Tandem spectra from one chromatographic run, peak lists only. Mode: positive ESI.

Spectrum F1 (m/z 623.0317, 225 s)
# m/z Relative
287.948 6
289.941 8
290.927 6
291.937 5
329.958 5
331.952 11
351.959 11
353.956 5
393.968 25
395.968 5
413.975 15
415.971 16
455.987 21
457.986 7
475.992 24
477.988 43
478.988 5
540.006 100
541.008 15
558.017 36
559.019 5
623.032 90

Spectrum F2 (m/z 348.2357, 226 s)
# m/z Relative
106.052 12
124.032 8
146.061 9
156.172 8
158.118 11
168.083 8
174.129 6
184.212 7
190.141 7
200.153 8
209.022 6
218.121 6
244.229 100
245.015 7
245.243 8
257.930 6
265.938 9
288.207 9
288.251 68
289.260 9
297.089 7

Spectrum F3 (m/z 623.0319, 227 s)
# m/z Relative
125.993 5
269.936 5
289.942 7
291.937 5
331.952 15
333.948 5
351.956 10
353.954 5
373.961 5
393.969 25
395.968 5
413.975 16
415.971 17
455.985 20
457.982 7
475.993 26
477.988 40
478.987 7
540.005 100
541.007 10
558.016 36
623.032 95

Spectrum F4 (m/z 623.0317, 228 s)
# m/z Relative
125.994 5
269.935 6
287.947 5
289.942 8
329.955 5
331.953 15
333.948 5
351.959 10
353.954 5
393.970 27
413.976 17
415.971 17
455.987 23
457.982 6
475.993 25
477.989 42
478.989 5
540.005 100
541.010 12
558.016 35
559.018 5
623.033 92

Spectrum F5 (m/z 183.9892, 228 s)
# m/z Relative
102.038 3
108.007 29
122.008 24
123.007 4
130.044 3
138.967 3
165.979 100
166.985 11
167.974 8
183.988 5

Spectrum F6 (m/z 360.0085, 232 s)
# m/z Relative
95.065 7
102.057 26
105.077 10
106.055 25
109.102 19
110.106 6
111.083 11
120.068 100
133.107 6
147.121 16
151.984 7
152.066 7
179.181 16
186.962 8
197.161 7
203.180 16
208.132 7
213.020 8
219.092 7
235.214 7
325.146 8
326.230 16

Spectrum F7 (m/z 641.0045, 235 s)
# m/z Relative
101.071 7
203.088 5
229.156 6
246.122 6
329.132 5
419.511 6
428.254 6
455.926 5
455.991 7
518.009 13
521.188 6
536.790 6
538.022 9
539.942 6
552.355 6
572.898 6
582.020 6
602.025 100
603.033 13
611.273 6
637.964 9
641.000 13

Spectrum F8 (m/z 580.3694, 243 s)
# m/z Relative
102.024 6
102.058 16
103.061 8
120.069 100
121.066 8
145.055 5
202.017 5
220.012 5
221.093 5
246.232 5
279.232 6
284.915 5
296.191 5
356.235 6
364.288 13
365.289 8
370.187 8
380.282 14
382.301 33
383.296 9
400.863 6
420.240 5

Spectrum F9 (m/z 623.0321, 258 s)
# m/z Relative
269.936 5
289.943 8
291.936 5
329.955 5
331.953 12
351.961 10
353.953 6
373.961 5
393.969 25
395.966 5
413.975 15
415.970 15
455.987 21
457.984 7
475.992 22
477.987 40
478.983 5
540.005 100
541.006 13
558.016 35
559.021 5
623.032 89

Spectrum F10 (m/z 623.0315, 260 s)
# m/z Relative
289.941 7
290.925 4
291.937 5
331.952 11
333.950 4
349.963 4
351.959 9
352.946 4
353.954 4
393.968 21
395.964 5
413.973 14
415.971 11
455.985 19
457.981 5
475.991 20
477.987 41
478.984 6
540.005 100
541.009 10
558.016 31
623.032 98

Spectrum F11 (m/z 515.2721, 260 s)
# m/z Relative
101.078 11
136.078 100
137.081 17
170.193 39
174.094 11
181.099 13
184.070 12
184.107 13
195.177 13
209.092 22
212.102 39
226.082 15
233.087 15
243.104 16
260.100 10
261.083 23
278.115 21
281.124 16
299.133 26
309.207 10
357.107 11
411.164 10

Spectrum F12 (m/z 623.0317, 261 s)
# m/z Relative
269.937 4
287.946 5
289.945 6
290.927 5
291.936 5
329.958 4
331.952 13
351.957 8
353.957 5
393.969 23
413.975 14
415.971 15
455.985 22
457.982 5
475.994 23
477.987 40
478.985 5
540.006 100
541.009 11
558.016 30
559.018 4
623.032 97

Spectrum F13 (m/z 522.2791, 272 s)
# m/z Relative
101.073 18
107.049 9
132.079 12
136.076 100
147.046 9
167.081 13
181.098 9
184.207 48
185.211 16
191.170 9
209.095 18
212.105 21
233.091 11
250.119 13
260.099 9
278.116 14
281.129 13
330.107 10
340.257 9
375.122 9
392.143 9
465.312 13

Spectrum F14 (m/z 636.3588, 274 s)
# m/z Relative
102.060 19
120.068 100
121.074 8
163.068 3
237.226 4
238.225 3
310.275 5
338.270 12
356.276 56
357.279 16
358.284 3

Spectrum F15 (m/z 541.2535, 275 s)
# m/z Relative
136.080 6
328.113 4
336.677 3
378.109 4
470.234 3
509.732 4
517.735 4
518.243 3
518.741 3
523.236 3
523.737 9
524.237 6
524.718 3
526.244 4
526.753 3
527.255 4
527.755 4
532.245 12
532.746 18
533.250 7
533.750 4
541.253 100

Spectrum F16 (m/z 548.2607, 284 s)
# m/z Relative
106.053 2
516.745 2
521.737 2
524.253 2
524.751 2
525.252 3
525.749 3
526.255 2
530.253 4
530.749 5
531.243 4
531.734 3
533.257 4
533.757 3
534.261 5
534.766 2
539.253 12
539.751 21
540.253 11
540.747 2
541.254 2
548.261 100

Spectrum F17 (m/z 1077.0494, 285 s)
# m/z Relative
539.753 4
548.262 100
548.762 65
549.264 19
549.761 7
550.257 3
655.210 2
1057.578 5
1058.580 4
1077.048 15

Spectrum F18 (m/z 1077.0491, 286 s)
# m/z Relative
270.142 7
365.152 8
421.006 7
504.730 7
505.456 9
512.944 7
539.754 7
540.274 9
548.263 100
548.710 8
548.767 72
549.264 11
550.268 13
620.194 7
819.338 8
826.295 8
1023.519 10
1040.546 9
1057.092 8
1057.571 17
1058.577 15
1077.047 14

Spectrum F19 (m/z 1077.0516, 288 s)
# m/z Relative
185.120 3
299.108 3
418.150 3
539.750 3
548.262 100
548.758 54
549.274 13
549.761 9
550.256 7
550.760 4
635.394 3
636.630 2
655.201 4
688.662 3
818.116 3
1040.536 6
1040.592 3
1051.578 3
1052.596 2
1057.578 8
1065.502 4
1077.041 19

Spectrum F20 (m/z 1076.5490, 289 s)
# m/z Relative
198.234 29
247.091 24
337.121 23
378.087 22
424.991 21
548.258 100
548.762 37
550.253 27
550.737 19
583.780 24
622.012 21
753.219 19
774.754 23
1023.534 31

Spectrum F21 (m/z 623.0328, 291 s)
# m/z Relative
269.933 5
287.946 4
289.942 7
290.926 5
329.956 5
331.950 9
351.960 9
353.954 4
373.961 4
393.970 25
395.965 5
413.976 12
415.969 12
455.986 21
457.985 5
475.993 26
477.988 37
478.984 4
540.005 100
541.009 11
558.015 31
623.031 91

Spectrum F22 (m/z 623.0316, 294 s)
# m/z Relative
269.935 4
287.949 4
289.943 5
290.928 4
331.952 12
349.967 4
351.958 9
352.946 5
353.954 6
393.968 21
413.975 12
415.972 12
455.985 18
457.985 6
475.992 21
477.986 37
478.988 5
540.005 97
541.011 11
558.016 34
559.019 4
623.033 100

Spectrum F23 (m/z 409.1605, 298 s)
# m/z Relative
112.990 6
132.105 5
146.124 6
190.152 12
191.027 7
212.239 16
239.255 6
256.262 5
258.155 5
275.250 5
298.112 6
300.287 92
301.291 53
302.285 8
313.093 5
344.313 42
345.321 32
358.259 5
366.166 5
406.351 42
407.351 26
409.159 100

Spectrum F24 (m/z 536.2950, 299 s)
# m/z Relative
101.075 9
136.078 100
137.081 13
167.085 9
184.108 9
208.107 9
212.103 29
212.237 72
213.241 11
233.091 19
237.221 12
243.108 9
250.117 19
261.085 21
278.113 24
281.122 9
299.134 16
316.161 9
323.135 11
341.280 10
375.129 8
392.157 15

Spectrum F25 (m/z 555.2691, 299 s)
# m/z Relative
136.078 4
212.235 3
281.098 3
420.658 3
425.220 3
491.243 4
524.762 4
529.226 3
531.757 4
532.764 7
533.248 3
537.254 7
537.760 9
538.252 8
540.264 5
541.274 5
541.778 5
546.261 11
546.773 10
547.261 9
547.753 4
555.270 100

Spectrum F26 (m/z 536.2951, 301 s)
# m/z Relative
107.053 9
136.077 100
137.080 8
167.083 8
184.071 7
191.078 7
212.102 30
212.237 55
213.241 12
226.083 7
233.091 27
237.220 22
250.119 23
261.087 11
278.112 20
281.124 9
299.132 15
316.162 9
323.134 11
323.267 10
392.155 11
438.294 6

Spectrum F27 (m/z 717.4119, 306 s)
# m/z Relative
115.089 14
132.106 11
169.142 8
198.123 16
215.140 8
226.116 56
227.123 20
233.147 40
327.165 21
343.196 16
361.207 12
370.258 27
376.150 9
394.160 11
441.232 22
458.201 8
458.259 100
459.257 22
484.338 9
493.231 8
607.311 31
608.319 12

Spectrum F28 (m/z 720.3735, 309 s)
# m/z Relative
115.090 16
169.134 9
226.119 44
233.149 11
283.145 8
327.162 12
328.245 8
330.165 12
342.255 7
458.256 31
459.261 10
520.739 18
542.748 14
543.252 12
607.312 12
615.376 7
628.279 12
628.777 9
689.362 11
698.357 18
698.854 17
720.375 100

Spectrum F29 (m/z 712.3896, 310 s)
# m/z Relative
102.059 48
115.089 100
172.061 9
187.143 16
198.123 11
226.121 79
226.216 71
231.099 9
327.165 10
328.245 39
329.249 20
338.234 10
356.240 51
357.247 14
398.241 58
399.246 11
492.299 27
526.761 9
534.751 9
534.776 9
704.378 10
712.390 40

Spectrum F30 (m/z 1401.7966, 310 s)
# m/z Relative
198.132 9
226.118 29
231.099 10
274.272 100
327.163 16
398.240 31
461.233 12
479.233 11
558.286 11
575.321 9
608.278 9
682.356 10
915.470 8
918.466 8
932.475 13
933.508 10
1046.546 9
1047.570 10
1048.563 8
1302.692 8
1373.806 11
1401.793 34

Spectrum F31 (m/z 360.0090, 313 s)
# m/z Relative
121.023 7
132.103 12
194.142 8
196.928 8
202.077 8
212.237 20
230.159 7
239.111 7
243.124 7
253.130 7
256.210 9
256.265 100
292.930 7
300.291 81
301.294 10
303.149 8
344.335 9
357.082 7
357.238 13
358.210 7

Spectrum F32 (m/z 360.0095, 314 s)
# m/z Relative
130.092 5
132.104 17
143.992 5
146.115 10
147.048 7
147.112 10
186.963 6
203.108 6
212.231 10
225.000 5
256.261 43
274.270 7
300.288 100
301.293 15

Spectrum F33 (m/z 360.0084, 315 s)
# m/z Relative
129.108 10
134.112 8
147.111 15
162.078 6
165.054 10
183.108 7
212.228 9
233.117 9
251.239 7
256.260 50
271.993 8
275.060 7
282.289 6
296.864 7
300.287 100
301.106 7
301.297 9
323.244 6
344.311 12
357.327 7

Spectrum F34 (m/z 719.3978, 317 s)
# m/z Relative
102.059 41
115.089 77
198.125 12
226.118 72
227.122 13
231.094 9
240.231 49
327.165 9
342.263 42
343.263 10
370.257 54
371.261 14
506.319 24
526.255 28
526.759 17
534.769 39
535.273 18
708.405 11
708.907 10
710.389 9
710.897 10
719.398 100

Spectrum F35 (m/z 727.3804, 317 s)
# m/z Relative
102.060 7
115.089 17
132.102 6
198.124 9
226.118 39
233.150 19
309.150 7
327.164 7
361.213 6
384.272 11
441.234 11
458.258 44
459.263 9
493.222 6
512.230 7
520.739 7
542.743 11
543.252 6
607.301 11
705.369 16
705.862 7
727.381 100

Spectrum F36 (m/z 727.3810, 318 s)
# m/z Relative
102.058 10
115.089 34
226.119 60
227.122 20
233.149 42
254.245 12
327.167 24
343.201 10
356.274 16
361.200 9
376.149 12
384.274 15
394.161 11
441.232 24
458.259 100
459.260 23
520.727 10
589.295 12
607.308 30
608.301 16
705.864 11
727.383 69

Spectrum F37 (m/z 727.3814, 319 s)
# m/z Relative
102.059 9
115.090 37
132.102 18
226.118 87
227.122 11
233.150 39
244.132 9
327.165 16
356.282 11
376.147 16
384.275 21
394.171 9
440.250 12
441.233 18
442.232 9
458.260 100
459.264 22
493.226 9
498.356 11
607.310 28
608.309 15
727.378 33

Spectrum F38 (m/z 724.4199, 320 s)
# m/z Relative
102.060 16
115.089 29
132.105 13
169.133 10
187.142 9
198.127 10
226.117 65
227.119 9
233.148 53
254.246 12
309.160 9
327.164 23
356.277 9
376.149 10
384.274 10
440.251 12
441.232 26
458.259 100
459.265 17
498.357 11
607.313 24
608.306 10

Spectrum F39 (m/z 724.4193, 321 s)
# m/z Relative
115.089 38
132.106 14
198.124 17
215.135 25
226.119 76
227.120 34
233.151 54
327.178 14
343.192 11
344.184 10
361.202 12
370.257 10
384.270 12
394.156 18
426.239 11
437.199 15
441.235 21
458.259 100
459.260 39
493.224 10
551.521 10
607.306 32

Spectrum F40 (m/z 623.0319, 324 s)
# m/z Relative
269.940 5
289.943 8
290.927 6
329.958 4
331.950 12
333.947 5
351.959 11
353.955 6
373.960 6
391.975 5
393.970 23
413.975 18
415.970 12
455.986 22
457.983 7
475.993 25
477.988 40
540.006 100
541.008 13
558.016 33
559.016 5
623.033 96

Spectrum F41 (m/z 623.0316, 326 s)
# m/z Relative
289.943 9
290.924 5
291.940 4
329.956 5
331.953 14
333.949 5
351.958 10
353.953 5
373.961 5
393.970 23
413.975 18
415.971 17
455.987 21
457.984 6
475.992 26
477.989 41
478.980 5
540.005 100
541.011 10
558.016 31
559.020 5
623.033 88

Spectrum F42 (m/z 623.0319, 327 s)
# m/z Relative
269.937 5
287.946 5
289.942 8
290.929 6
291.938 6
324.284 6
331.952 11
333.950 4
351.956 8
373.965 5
393.968 25
413.975 15
415.971 13
455.986 16
457.984 7
475.992 25
477.988 38
478.991 4
540.005 100
541.011 14
558.017 35
623.032 97

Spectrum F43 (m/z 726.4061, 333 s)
# m/z Relative
102.058 51
115.091 100
172.060 11
185.091 11
187.138 16
197.133 12
198.119 21
226.121 66
237.219 19
244.076 11
254.247 64
255.257 10
299.258 91
300.256 23
309.156 9
327.171 13
338.274 10
356.282 23
384.273 38
520.335 23
534.779 15
726.399 43

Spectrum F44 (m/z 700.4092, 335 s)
# m/z Relative
102.058 23
115.089 61
187.145 15
198.125 26
226.118 100
227.120 11
231.097 24
309.153 12
326.269 10
327.164 21
330.165 10
354.262 53
355.266 17
468.336 10
515.271 9
523.779 22
524.278 15
558.291 15
575.318 17
607.310 8
691.906 9
700.409 23

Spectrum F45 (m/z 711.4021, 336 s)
# m/z Relative
102.058 39
115.090 100
116.094 8
187.142 11
198.123 24
226.118 73
231.095 10
244.129 10
283.141 8
326.263 13
327.163 12
328.165 8
354.258 37
355.264 11
398.293 12
468.338 11
490.317 10
526.245 10
534.775 14
537.494 8
702.902 7
711.398 21

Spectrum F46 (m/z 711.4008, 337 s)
# m/z Relative
102.059 56
115.090 78
187.142 13
198.125 16
226.117 100
227.122 13
231.099 18
309.150 10
326.267 14
327.164 11
354.260 40
355.264 19
468.357 9
490.321 21
524.285 8
526.252 11
526.761 8
534.775 12
537.488 8
558.300 7
575.320 8
711.407 17

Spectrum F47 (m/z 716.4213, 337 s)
# m/z Relative
102.061 23
115.090 42
169.136 9
187.146 8
198.121 26
203.103 9
215.138 9
226.117 100
227.124 19
231.094 8
233.146 27
254.252 11
309.155 16
327.164 21
343.198 10
356.277 14
368.278 9
384.267 14
441.232 15
458.259 54
459.263 11
607.311 20

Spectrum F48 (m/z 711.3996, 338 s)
# m/z Relative
102.060 67
115.090 93
187.141 19
198.128 25
226.118 100
227.122 12
231.099 22
326.273 13
327.172 10
354.266 47
355.265 10
384.277 11
468.348 7
490.319 21
491.330 16
523.770 8
526.255 9
526.755 7
534.773 9
535.265 8
537.481 10
711.405 24

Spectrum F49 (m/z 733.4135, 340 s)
# m/z Relative
102.059 62
115.090 100
169.134 9
187.143 13
209.089 8
226.118 91
230.112 9
231.096 10
244.131 14
268.263 64
269.264 10
327.170 24
370.296 35
398.288 67
399.293 12
526.266 14
526.761 14
534.347 33
534.770 26
535.276 10
724.897 9
733.410 63

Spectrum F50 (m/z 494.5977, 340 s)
# m/z Relative
102.058 5
115.091 8
135.119 3
176.992 44
195.003 100
209.094 4
233.122 3
268.269 4
269.040 12
299.256 75
300.260 22
301.265 3
339.245 7
401.203 18
402.202 4
419.218 6
433.176 5
449.706 3
450.702 3
472.221 6
475.249 7
485.736 3

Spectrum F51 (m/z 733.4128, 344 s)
# m/z Relative
102.059 46
115.089 100
144.071 9
187.139 8
197.131 6
198.126 22
226.118 63
251.236 12
268.264 38
269.265 10
370.292 43
371.296 12
398.291 40
399.293 11
419.235 6
526.257 13
526.760 7
534.347 23
534.773 13
535.270 8
722.934 8
733.419 31

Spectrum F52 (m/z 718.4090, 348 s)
# m/z Relative
102.059 66
115.089 97
116.090 10
187.143 21
198.124 8
226.119 100
227.123 8
310.142 8
327.163 14
330.165 8
340.283 14
368.277 45
369.278 20
482.355 9
504.337 28
526.256 19
526.758 14
534.770 14
535.279 13
576.318 8
709.888 8
718.407 49

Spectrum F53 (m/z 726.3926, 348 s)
# m/z Relative
102.058 26
115.089 24
169.140 8
198.124 19
226.120 32
286.265 9
310.136 11
327.162 14
413.316 8
458.252 21
472.210 8
472.270 9
512.723 11
543.261 12
655.853 8
704.310 14
704.393 9
704.872 15
705.404 8
717.884 14
718.366 9
726.393 100

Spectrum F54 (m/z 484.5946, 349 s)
# m/z Relative
102.059 100
115.089 40
136.078 20
181.098 21
209.095 12
226.119 20
243.116 16
299.168 18
331.139 12
381.144 12
389.185 13
420.160 13
433.182 17
441.681 22
442.188 17
447.176 12
450.195 12
463.209 16
463.702 31
464.185 21
464.696 15
471.718 16

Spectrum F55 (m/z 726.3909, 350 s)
# m/z Relative
102.058 6
115.089 12
226.120 10
419.228 5
458.261 5
485.713 7
486.218 7
520.737 8
521.240 4
542.762 8
543.256 10
598.274 5
655.860 5
656.354 4
695.381 5
704.374 24
704.873 12
712.911 5
717.382 11
717.866 5
718.397 9
726.389 100

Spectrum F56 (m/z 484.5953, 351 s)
# m/z Relative
95.091 12
102.059 100
109.103 19
115.089 80
136.078 28
209.093 28
226.119 30
243.111 17
244.116 18
260.134 15
381.142 14
393.155 15
398.150 22
413.677 13
433.180 23
436.180 13
441.198 17
450.200 23
450.708 19
455.193 22
463.698 33
464.196 26

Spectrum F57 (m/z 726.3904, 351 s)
# m/z Relative
102.058 11
115.091 24
226.117 12
327.162 8
419.243 8
463.695 6
485.705 13
486.207 6
503.232 6
520.741 17
542.745 9
543.256 8
543.749 7
551.514 6
633.831 6
695.379 7
704.382 28
704.884 13
712.888 7
717.378 8
717.880 9
726.391 100

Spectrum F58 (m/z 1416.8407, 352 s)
# m/z Relative
115.089 37
169.136 35
198.123 22
226.119 100
231.093 30
309.159 20
327.167 29
328.173 22
330.163 17
368.268 19
461.238 44
558.293 30
575.323 24
904.478 20
915.456 19
932.468 46
933.479 35
1046.565 27
1314.763 20
1385.857 19
1413.828 80
1414.843 81

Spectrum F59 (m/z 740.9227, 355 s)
# m/z Relative
102.059 82
103.063 12
115.089 100
187.148 15
198.125 18
226.120 85
227.118 23
244.132 13
265.252 14
282.276 63
384.307 39
385.312 11
394.290 9
412.307 60
413.305 26
526.255 33
526.759 17
534.772 38
535.271 21
548.372 31
731.916 12
740.922 81

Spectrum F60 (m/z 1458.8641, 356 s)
# m/z Relative
115.089 47
187.145 18
198.125 20
213.085 16
226.119 100
231.100 17
309.157 32
327.167 64
350.210 21
461.240 28
462.237 18
558.292 43
575.318 22
833.416 22
904.485 20
915.462 16
932.476 54
933.473 22
1046.576 29
1047.554 17
1358.790 18
1458.867 80

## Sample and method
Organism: Bacillus subtilis
Instrument: maXis
Run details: genotype: morphotype S; strain: EA-CB0015
Title: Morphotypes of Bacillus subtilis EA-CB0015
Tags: Bacillus subtilis, Morphotype B. subtilis
